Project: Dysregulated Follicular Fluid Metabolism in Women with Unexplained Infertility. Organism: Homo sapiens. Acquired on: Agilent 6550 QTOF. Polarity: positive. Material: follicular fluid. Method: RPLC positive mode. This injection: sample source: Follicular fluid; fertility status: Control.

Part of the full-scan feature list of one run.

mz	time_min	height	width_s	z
638.566	10.86	1.0e4	15	1
718.539	10.86	9.1e3	19	-
826.588	10.86	7.7e3	19	1
779.597	10.86	5.6e3	12	-
599.498	10.86	5.1e3	15	-
587.541	10.86	5.0e3	15	-
551.547	10.86	4.4e3	15	-
299.304	10.86	3.2e3	15	-
523.465	10.86	3.0e3	16	-
525.565	10.86	2.9e3	9	-
624.633	10.86	2.2e3	16	-
442.351	10.92	1.3e4	19	1
495.262	10.92	9.2e3	14	1
685.431	10.92	5.4e3	14	1
309.324	10.92	5.2e3	14	-
838.504	10.92	5.0e3	14	1
601.516	10.92	4.6e3	22	-
124.999	10.92	3.1e3	19	-
862.504	10.92	3.0e3	14	-
424.483	10.92	2.5e3	14	-
805.614	10.97	1.3e4	22	-
575.497	10.97	8.1e3	22	-
828.547	10.97	7.8e3	28	-
495.529	10.97	6.3e3	14	-
506.525	10.97	4.1e3	19	1
789.542	10.97	2.4e3	16	-
665.586	10.97	1.8e3	16	-
615.490	10.97	1.4e3	12	-
778.041	10.97	1.3e3	21	-
752.555	11.01	1.1e4	19	-
283.262	11.01	2.9e3	34	-
617.507	11.01	2.2e3	19	-
782.054	11.01	1.0e3	19	-
452.515	11.09	6.4e3	13	1
631.608	11.09	4.5e3	21	1
339.286	11.09	3.6e3	21	-
398.759	11.09	2.3e3	21	2
421.398	11.09	2.1e3	15	-
410.759	11.09	1.3e3	19	-
619.524	11.09	1.3e3	19	-
628.592	11.09	1.1e3	21	-
803.048	11.09	1.1e3	14	-
464.514	11.09	9.5e2	13	-
790.568	11.13	1.0e4	16	1
577.514	11.13	8.5e3	25	1
316.307	11.13	5.2e3	19	2
299.235	11.13	4.6e3	19	-
534.556	11.13	4.2e3	27	1
492.546	11.13	3.2e3	22	1
281.225	11.13	2.4e3	14	-
630.612	11.13	1.8e3	25	-
564.566	11.13	1.5e3	27	-
648.623	11.13	9.4e2	17	-
615.572	11.13	8.5e2	25	-
660.604	11.13	6.3e2	11	-
472.483	11.18	1.8e3	11	-
486.500	11.18	1.5e3	16	-
448.447	11.18	1.2e3	11	-
791.046	11.18	1.1e3	16	-
773.585	11.24	1.2e4	19	-
718.571	11.24	1.0e4	40	-
869.811	11.24	3.1e3	17	1
518.560	11.24	1.5e3	15	-
514.530	11.24	1.3e3	23	-
399.766	11.24	9.4e2	11	-
804.055	11.24	9.4e2	11	-
828.663	11.24	8.0e2	16	-
520.576	11.28	5.6e3	24	1
592.597	11.28	1.8e3	20	-
476.478	11.38	8.8e3	23	1
627.530	11.38	8.6e3	42	-
816.584	11.38	4.8e3	27	1
500.515	11.38	3.7e3	21	1
605.544	11.38	2.3e3	29	-
100.075	11.38	2.0e3	36	-
647.453	11.38	1.7e3	17	1
634.643	11.38	1.6e3	17	-
539.582	11.38	1.3e3	30	-
630.549	11.38	9.8e2	20	-
720.584	11.42	1.2e4	35	1
490.495	11.42	4.5e3	20	-
856.577	11.42	3.8e3	23	1
897.842	11.42	3.8e3	18	-
909.540	11.42	2.8e3	23	-
887.557	11.42	1.8e3	24	-
127.023	11.42	1.3e3	33	-
933.617	11.42	1.3e3	14	-
842.519	11.42	1.2e3	30	-
842.602	11.42	1.0e3	27	-
567.613	11.47	5.5e3	21	-
554.584	11.47	1.7e3	15	-
518.526	11.53	6.9e3	18	-
528.546	11.53	4.7e3	13	-
735.638	11.53	4.5e3	13	-
860.608	11.53	4.3e3	24	-
858.592	11.53	4.3e3	27	1
548.571	11.53	3.7e3	12	-
844.616	11.53	2.6e3	18	-
652.583	11.53	2.2e3	12	-
595.599	11.53	1.7e3	36	-
